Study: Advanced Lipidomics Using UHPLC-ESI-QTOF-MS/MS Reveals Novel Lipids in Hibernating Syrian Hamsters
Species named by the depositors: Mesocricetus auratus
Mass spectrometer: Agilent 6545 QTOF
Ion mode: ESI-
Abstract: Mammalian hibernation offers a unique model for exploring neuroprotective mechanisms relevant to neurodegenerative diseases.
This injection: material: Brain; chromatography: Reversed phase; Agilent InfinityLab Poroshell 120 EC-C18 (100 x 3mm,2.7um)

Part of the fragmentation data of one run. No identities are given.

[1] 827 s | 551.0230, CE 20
strong (>30%): 141.016 223.019 265.006 305.000
medium (5-30%): 101.000 174.064 183.004 263.012 305.024 347.011 386.941 387.001 457.657
weak (<5%): 44.978 59.013 71.911 317.220 332.991 361.959 386.896 387.198 437.441

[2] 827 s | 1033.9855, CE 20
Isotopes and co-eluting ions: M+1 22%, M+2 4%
strong (>30%): 112.986
medium (5-30%): 68.996
weak (<5%): 1033.982

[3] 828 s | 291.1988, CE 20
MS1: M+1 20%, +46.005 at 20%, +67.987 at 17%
strong (>30%): 79.957 291.199
medium (5-30%): 61.989 209.076 231.175
weak (<5%): 59.013 200.090 259.780 286.348

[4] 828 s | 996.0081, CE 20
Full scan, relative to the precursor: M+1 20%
strong (>30%): 357.931 379.932 469.945 581.958 603.959 805.985
medium (5-30%): 141.018 143.122 282.971 470.947 580.372 593.977 639.177 693.974 705.991 751.207 772.978 824.445 869.847 912.949 914.210 919.966

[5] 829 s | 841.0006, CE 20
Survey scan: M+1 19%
strong (>30%): 306.994 430.990 512.988 594.991 676.993
medium (5-30%): 141.015 142.022 143.988 262.006 331.984 387.402 464.859 464.934 474.089 511.017 511.056 626.232 652.517 758.994 759.054 780.766 840.990

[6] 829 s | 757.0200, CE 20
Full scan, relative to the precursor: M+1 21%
strong (>30%): 141.015 347.010 511.017 515.978 593.011
medium (5-30%): 41.048 155.033 265.010 348.008 354.986 410.942 429.013 429.043 469.025 470.992 511.048 526.625 554.480 621.198 646.454 675.009 703.552

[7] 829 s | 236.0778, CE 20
strong (>30%): 126.128 132.049
medium (5-30%): 48.976 55.980 57.977 63.963 70.977 75.984 79.938 122.963

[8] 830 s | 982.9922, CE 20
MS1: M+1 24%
strong (>30%): 61.989 808.994
medium (5-30%): 77.023 141.018 197.968 212.086 251.040 304.206 348.403 465.532 598.068 685.942 694.872 697.457 710.889 749.920 806.985 807.992 856.968 895.024 900.945 982.988

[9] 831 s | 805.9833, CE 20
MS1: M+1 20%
strong (>30%): 805.983
medium (5-30%): 61.989 220.918 746.749
weak (<5%): 56.965 139.183 379.786 382.996 408.459 446.960 543.950 547.661 558.916 583.926 592.040 626.907 659.472 723.846 756.663 765.963 785.971 795.301

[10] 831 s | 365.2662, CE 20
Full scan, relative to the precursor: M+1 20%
strong (>30%): 283.263
medium (5-30%): 200.951 277.920
weak (<5%): 80.998 110.040 116.972 136.052 141.008 186.036 201.929 241.217 281.815 282.947 284.223 337.251

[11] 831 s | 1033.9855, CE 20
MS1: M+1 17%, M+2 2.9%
strong (>30%): 112.985
medium (5-30%): 68.996
weak (<5%): 1033.988

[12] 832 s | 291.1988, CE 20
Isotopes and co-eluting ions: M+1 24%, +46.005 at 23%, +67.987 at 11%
strong (>30%): 291.198
medium (5-30%): 61.987 79.957 90.034 141.089
weak (<5%): 59.016 107.983 167.984 201.942 219.173 248.048 251.072 255.997

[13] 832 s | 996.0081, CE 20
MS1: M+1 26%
strong (>30%): 357.927 469.942 581.957 603.959 693.972 805.982
medium (5-30%): 141.018 146.967 151.023 257.941 341.937 379.934 435.078 481.960 569.992 705.998 728.005 832.242 841.727 855.034 874.308 913.926

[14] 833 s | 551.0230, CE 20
strong (>30%): 141.017 223.019 265.005 305.002
medium (5-30%): 68.989 143.990 183.001 206.993 251.298 303.038 305.019 305.219 347.011 423.277 520.472
weak (<5%): 43.014 59.014 177.159 181.045 413.878 469.019 492.341

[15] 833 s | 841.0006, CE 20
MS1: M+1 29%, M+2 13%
strong (>30%): 430.990 471.003 512.091 512.990 594.990 672.800 676.995 759.000
medium (5-30%): 40.919 59.016 73.980 105.905 116.973 126.139 307.000 431.026 513.030 537.148 595.996 596.031 696.622 780.775

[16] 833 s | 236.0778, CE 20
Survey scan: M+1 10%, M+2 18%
strong (>30%): 48.975 68.052 79.939 80.932 132.048
medium (5-30%): 44.029 60.973 63.963 123.032 125.925 126.131 168.791 189.090 192.109 217.105
weak (<5%): 44.983 205.915

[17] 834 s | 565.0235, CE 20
strong (>30%): 141.017 265.006 266.010 319.016 347.010
medium (5-30%): 99.025 101.000 121.944 183.006 217.074 237.014 249.067 258.036 260.867 277.029 319.046 392.046 401.021 431.148 431.979 445.093 487.492

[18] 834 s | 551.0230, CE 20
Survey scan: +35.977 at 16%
strong (>30%): 141.016
medium (5-30%): 59.013 130.942 142.018 183.006 223.018 265.006 305.000 305.022 305.213 347.010 363.291 387.026 469.285 488.882
weak (<5%): 141.166 155.155 223.121 239.165 338.038 350.000 387.073

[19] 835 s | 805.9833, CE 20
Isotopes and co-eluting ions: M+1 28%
strong (>30%): 805.983
medium (5-30%): 141.014 330.063 335.119 477.707 502.973 543.959 669.028 746.735
weak (<5%): 118.156 150.017 281.943 335.142 361.933 493.951 507.943 581.954 595.041 636.965 651.500 706.989 762.745

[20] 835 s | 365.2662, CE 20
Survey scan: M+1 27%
strong (>30%): 283.264
medium (5-30%): 59.013 156.962 200.956
weak (<5%): 93.909 118.969 119.038 168.800 318.111 328.939

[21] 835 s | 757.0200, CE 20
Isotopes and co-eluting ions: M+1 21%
strong (>30%): 347.011 511.020
medium (5-30%): 87.944 92.929 156.799 237.014 307.000 309.184 326.185 347.047 353.285 387.027 428.988 429.011 469.005 495.010 512.076 553.000 592.995 593.039 639.212 744.382

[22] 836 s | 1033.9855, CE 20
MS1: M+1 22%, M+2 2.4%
strong (>30%): 112.985
medium (5-30%): 68.995
weak (<5%): 347.010

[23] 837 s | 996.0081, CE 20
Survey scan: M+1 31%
strong (>30%): 469.943 581.957 603.958 805.984
medium (5-30%): 116.975 118.966 289.244 342.033 357.931 379.929 517.281 582.953 593.979 647.070 693.937 693.972 727.995 763.206 789.981 800.988 827.986 832.229

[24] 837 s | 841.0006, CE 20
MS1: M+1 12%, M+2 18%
strong (>30%): 512.991 594.994 676.998 758.997
medium (5-30%): 118.969 141.018 176.207 263.005 303.976 305.022 347.010 387.026 424.171 430.990 532.078 575.884 594.296 636.951 652.610 732.833 759.782 796.979

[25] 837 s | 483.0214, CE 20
strong (>30%): 59.013 61.989 141.017 183.005 265.008 422.300
medium (5-30%): 44.023 44.976 89.022 101.001 113.020 141.001 223.016 237.010 244.976 284.264 297.258 361.160 386.884 401.175 423.296 472.751

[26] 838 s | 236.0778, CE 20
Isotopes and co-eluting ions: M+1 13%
strong (>30%): 48.976 79.938 132.049
medium (5-30%): 44.982 81.942 156.865 173.959 202.096 218.898
weak (<5%): 114.038 147.090 148.053 171.207

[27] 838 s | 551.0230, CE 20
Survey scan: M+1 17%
strong (>30%): 141.017 223.019
medium (5-30%): 59.014 61.989 183.002 265.008 305.001 305.019 305.218 347.010 347.045 469.282
weak (<5%): 84.057 106.934 131.033 174.171 184.006 267.977 367.248 387.026 387.210 469.214

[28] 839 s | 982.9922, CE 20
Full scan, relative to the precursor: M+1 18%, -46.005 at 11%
strong (>30%): 61.988 808.990
medium (5-30%): 141.018 143.992 198.907 218.002 263.970 335.239 337.233 473.001 522.495 657.136 698.936 806.978 807.817 807.992 808.509 857.039 883.022 894.989 913.873 982.986

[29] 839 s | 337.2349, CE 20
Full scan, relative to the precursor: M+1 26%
strong (>30%): 255.233
medium (5-30%): 47.017 59.077 113.097 172.993 173.112 222.271
weak (<5%): 118.969 122.903 231.287 233.835 262.847 270.920 303.001

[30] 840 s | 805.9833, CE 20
strong (>30%): 805.984
medium (5-30%): 45.995 114.956 116.969 141.014 143.989 235.018 478.193 497.906 559.920 588.214
weak (<5%): 310.836 360.032 372.722 437.233 542.981 571.955 577.053 644.503 675.976 738.195 772.035

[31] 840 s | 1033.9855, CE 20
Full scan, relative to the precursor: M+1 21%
strong (>30%): 112.985
medium (5-30%): 68.996
weak (<5%): 1033.986

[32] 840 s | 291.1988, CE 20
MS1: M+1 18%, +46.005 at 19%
strong (>30%): 291.197
medium (5-30%): 79.957
weak (<5%): 61.989 72.985 80.019 87.082 113.021 141.091 219.220 248.809 248.930 259.105 273.023 285.279

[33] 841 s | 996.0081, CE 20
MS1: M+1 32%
strong (>30%): 469.944 581.956 593.972 693.973 805.988
medium (5-30%): 141.017 151.019 151.892 357.930 379.933 382.371 470.005 503.933 560.602 582.962 603.960 705.994 727.993 743.994 806.484 825.933 897.975

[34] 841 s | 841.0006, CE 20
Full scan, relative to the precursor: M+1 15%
strong (>30%): 512.985 594.993 676.997 758.997
medium (5-30%): 59.980 61.989 141.018 179.158 347.011 402.268 430.989 431.019 440.149 471.000 519.743 529.334 533.748 551.015 558.990 595.996 716.295 759.055

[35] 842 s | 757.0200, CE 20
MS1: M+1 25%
strong (>30%): 306.996 347.009 428.991 429.015 511.017 592.996
medium (5-30%): 183.012 185.115 265.004 292.116 418.123 466.892 471.007 489.335 510.991 511.056 512.000 520.239 537.453 581.360 658.357 674.834

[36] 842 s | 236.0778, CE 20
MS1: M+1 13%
strong (>30%): 48.975 132.047
medium (5-30%): 63.963 79.939 80.004 103.021 121.143 165.123 185.941
weak (<5%): 84.874 161.879 172.135 192.114

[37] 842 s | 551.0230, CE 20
strong (>30%): 141.017 305.026 347.010
medium (5-30%): 44.976 59.013 183.004 223.019 265.006 304.999
weak (<5%): 140.820 171.065 222.997 305.061 306.003 306.026 387.007 414.316 429.246 443.232 491.444 496.696 514.579

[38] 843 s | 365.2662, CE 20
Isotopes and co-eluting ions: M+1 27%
strong (>30%): 283.264
medium (5-30%): 59.014 118.969 141.018 200.947 282.953 358.668 365.265
weak (<5%): 61.986 80.103 176.005 187.137 249.226 259.926 271.126 283.737 283.936 296.084 309.760 343.414 354.966

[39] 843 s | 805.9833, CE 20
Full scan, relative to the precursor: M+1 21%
strong (>30%): 805.983
medium (5-30%): 61.988 141.014 201.143 402.414 502.039 543.967 586.137 641.921 647.568 765.973 771.022
weak (<5%): 67.011 126.053 334.775 340.252 421.925 563.386 640.970 646.463 781.185 801.331

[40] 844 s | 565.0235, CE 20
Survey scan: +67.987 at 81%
strong (>30%): 141.016 183.004 319.016 347.011
medium (5-30%): 110.868 156.908 179.852 237.014 238.988 265.004 270.102 277.022 299.261 305.000 319.050 325.187 331.231 420.870 450.991 470.856 489.873 527.343

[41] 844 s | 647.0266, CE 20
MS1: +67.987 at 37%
strong (>30%): 183.004 284.040 319.016 347.011 483.024
medium (5-30%): 154.947 237.962 257.813 265.008 283.263 341.999 347.107 360.038 373.239 401.014 419.161 471.928 495.187 510.742 532.512 579.325 628.103

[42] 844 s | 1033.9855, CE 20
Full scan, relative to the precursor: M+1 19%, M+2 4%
strong (>30%): 112.985
medium (5-30%): 68.995
weak (<5%): 1033.987

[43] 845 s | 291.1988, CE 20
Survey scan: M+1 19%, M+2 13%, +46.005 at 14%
strong (>30%): 79.957 291.199
medium (5-30%): 143.105 184.853
weak (<5%): 41.014 59.013 80.964 86.005 87.878 104.913 107.020 191.960 204.051 212.957 227.204 253.075 265.791

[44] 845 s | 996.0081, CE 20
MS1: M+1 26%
strong (>30%): 469.940 581.958 603.957 693.973 805.978
medium (5-30%): 141.016 151.020 238.992 312.320 357.931 379.933 470.937 481.964 503.964 565.962 593.970 610.737 789.990 805.823 827.985 884.995 908.931

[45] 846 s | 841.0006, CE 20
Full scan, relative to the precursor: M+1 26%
strong (>30%): 141.018 512.989 594.992 676.996
medium (5-30%): 72.875 157.812 164.957 258.213 333.784 335.011 347.011 393.259 412.401 430.985 437.848 442.354 595.052 596.004 678.001 713.173 758.993 759.035

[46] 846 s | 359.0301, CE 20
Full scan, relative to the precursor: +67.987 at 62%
strong (>30%): 59.013 141.016 277.184
medium (5-30%): 80.967 83.009 113.022 116.972 116.985 130.997 141.051 143.029 145.041
weak (<5%): 84.993 114.930 130.141 130.934 234.049 312.161 343.266

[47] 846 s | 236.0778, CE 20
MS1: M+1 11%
strong (>30%): 48.975 79.938 132.049
medium (5-30%): 98.125 104.049 192.831 226.797

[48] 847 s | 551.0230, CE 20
strong (>30%): 141.016 223.019
medium (5-30%): 183.006 265.005 305.001 305.020 347.010 386.939
weak (<5%): 59.015 171.099 215.128 303.334 305.213 329.715 347.036 382.731 387.101 424.503 449.914 469.019 507.256 513.923

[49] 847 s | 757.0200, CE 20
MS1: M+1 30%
strong (>30%): 347.011 511.009
medium (5-30%): 119.121 136.820 141.017 157.013 265.003 305.001 305.025 428.993 429.010 429.130 429.858 430.009 471.000 511.052 552.984 592.888 592.989 593.015 635.012 694.972

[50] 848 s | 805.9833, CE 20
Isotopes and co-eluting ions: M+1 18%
strong (>30%): 805.984
medium (5-30%): 59.013 69.032 141.017 281.941 317.332 354.180 397.396 419.965 693.919
weak (<5%): 59.887 185.156 212.091 387.956 395.008 476.203 549.500 593.877 660.338 663.735 750.929 758.978

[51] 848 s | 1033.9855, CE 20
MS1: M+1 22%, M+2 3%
strong (>30%): 112.985
medium (5-30%): 68.995
weak (<5%): 1033.991

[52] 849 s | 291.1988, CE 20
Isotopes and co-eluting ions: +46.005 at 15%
strong (>30%): 291.198
medium (5-30%): 62.071 79.957
weak (<5%): 127.001 237.174 261.101 269.806 273.184

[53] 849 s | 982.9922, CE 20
strong (>30%): 61.989 808.992
medium (5-30%): 59.014 141.015 266.307 345.754 459.056 517.162 709.254 720.956 737.166 805.988 806.983 807.990 895.031 982.988
weak (<5%): 142.022 487.837 538.171 544.551 743.226 912.855

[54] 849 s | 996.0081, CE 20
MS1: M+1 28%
strong (>30%): 357.931 469.946 581.958 603.962 693.967 805.985
medium (5-30%): 59.013 143.988 207.896 299.257 370.071 481.967 503.964 565.962 593.979 594.046 603.937 653.196 705.990 827.991 914.220 936.876

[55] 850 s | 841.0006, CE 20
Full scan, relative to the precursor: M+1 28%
strong (>30%): 594.991 676.994
medium (5-30%): 118.969 141.015 348.974 365.266 367.328 376.893 430.017 430.988 450.196 470.993 512.990 536.907 553.005 595.224 596.005 689.140 758.995 780.739 797.006 841.002

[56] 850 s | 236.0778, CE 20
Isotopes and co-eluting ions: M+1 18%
strong (>30%): 79.938 79.958 132.050 142.122 179.004 210.112
medium (5-30%): 48.976 57.975 63.964 65.938 104.054 136.010 195.031 224.021 230.232

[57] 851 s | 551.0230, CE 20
strong (>30%): 141.016 305.000
medium (5-30%): 183.004 223.018 265.009 305.025 347.012 380.091 387.000
weak (<5%): 131.033 141.055 166.990 181.014 249.034 252.164 283.790 305.211 306.015 386.937 387.035 387.073 451.028

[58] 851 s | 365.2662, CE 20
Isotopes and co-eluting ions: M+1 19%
strong (>30%): 283.263
medium (5-30%): 59.014 118.970 200.954 274.006 276.046 284.267 287.089
weak (<5%): 61.988 64.926 195.136 196.177 244.976 276.884 283.228 283.725

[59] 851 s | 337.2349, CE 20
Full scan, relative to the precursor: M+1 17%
strong (>30%): 255.232
medium (5-30%): 59.015 72.994 88.038 96.959 113.023 148.036 152.007 218.850 256.200 305.249 337.234
weak (<5%): 148.993 255.858 256.258 279.056 333.169 333.407

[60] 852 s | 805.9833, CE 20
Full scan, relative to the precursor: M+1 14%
strong (>30%): 805.984
medium (5-30%): 116.967 143.990 234.863 265.791 347.044 354.972 363.243 368.374 374.078 409.274 501.595 543.958 681.940 703.815
weak (<5%): 142.021 435.431 482.450 580.949 785.981 794.089 801.234

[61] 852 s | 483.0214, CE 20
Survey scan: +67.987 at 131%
strong (>30%): 61.989 113.022 141.018 183.005 277.023 422.297
medium (5-30%): 59.013 92.047 101.003 154.995 223.053 235.948 265.004 283.211 319.007 319.235 328.284 350.254 378.365 397.016 423.296 465.361

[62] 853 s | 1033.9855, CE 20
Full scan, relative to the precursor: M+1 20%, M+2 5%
strong (>30%): 112.986
medium (5-30%): 68.995
weak (<5%): 1033.983

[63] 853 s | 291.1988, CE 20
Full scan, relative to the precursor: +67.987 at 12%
strong (>30%): 79.957 291.200
medium (5-30%): 54.035 61.986 80.966 81.870 193.108 233.125 260.879
weak (<5%): 81.989 97.006 114.993 192.032 234.038 264.851
